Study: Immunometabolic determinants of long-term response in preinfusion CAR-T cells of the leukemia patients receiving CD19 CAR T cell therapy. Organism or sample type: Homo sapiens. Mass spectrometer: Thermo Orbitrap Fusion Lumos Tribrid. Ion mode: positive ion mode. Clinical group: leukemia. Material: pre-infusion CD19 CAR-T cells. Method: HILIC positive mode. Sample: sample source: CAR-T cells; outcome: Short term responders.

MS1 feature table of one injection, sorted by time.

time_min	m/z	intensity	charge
14.35	101.0345	1.6e5	-
14.35	86.0793	1.2e5	-
14.36	97.0760	7.4e5	-
14.36	122.0713	5.4e5	-
14.36	110.0712	5.2e5	-
14.36	112.0869	4.0e5	-
14.36	165.1133	1.5e5	-
14.39	269.0996	3.4e5	-
14.41	330.1912	9.8e4	-
14.42	149.0823	1.8e5	-
14.42	138.1025	1.2e5	-
14.42	364.2330	1.1e5	-
14.43	113.0709	8.8e5	-
14.43	140.0818	4.8e5	-
14.43	163.0978	3.5e5	-
14.43	112.0869	2.5e5	-
14.43	179.0928	1.3e5	-
14.45	124.0523	9.4e5	-
14.49	140.0818	5.9e5	-
14.50	254.0241	1.0e5	-
14.51	214.1227	1.1e5	-
14.51	127.0753	1.1e5	-
14.53	109.1011	2.8e5	-
14.54	112.0868	2.9e5	-
14.54	156.1019	9.8e4	-
14.56	300.2018	1.0e5	-
14.56	99.0552	1.0e6	-
14.56	140.0818	5.9e5	-
14.56	122.0713	4.9e5	-
14.56	138.1025	1.1e5	-
14.59	114.0913	6.6e5	-
14.62	140.0818	8.2e5	-
14.62	110.0712	7.7e5	-
14.62	163.0977	5.0e5	-
14.62	167.0928	1.2e5	-
14.65	124.0523	9.2e5	-
14.65	114.0913	6.6e5	-
14.65	153.0659	9.8e4	-
14.69	436.2538	9.9e4	-
14.74	198.1489	3.7e5	-
14.75	113.1072	1.1e6	-
14.75	153.1135	1.5e5	-
14.75	155.9742	9.6e4	-
14.78	178.1088	1.3e5	-
14.79	121.1012	3.1e5	-
14.82	99.0552	1.1e6	-
14.82	97.0760	9.7e5	-
14.82	140.0818	7.3e5	-
14.82	110.0712	6.8e5	-
14.82	122.0713	4.8e5	-
14.86	539.1636	9.7e4	-
14.88	123.0998	6.0e5	-
14.88	177.0911	1.0e5	-
14.88	390.2123	9.9e4	-
14.89	100.0393	1.1e5	-
14.89	165.0770	1.0e5	-
14.90	138.0913	7.2e5	1
14.91	281.1381	1.1e5	-
14.97	195.1227	1.0e6	-
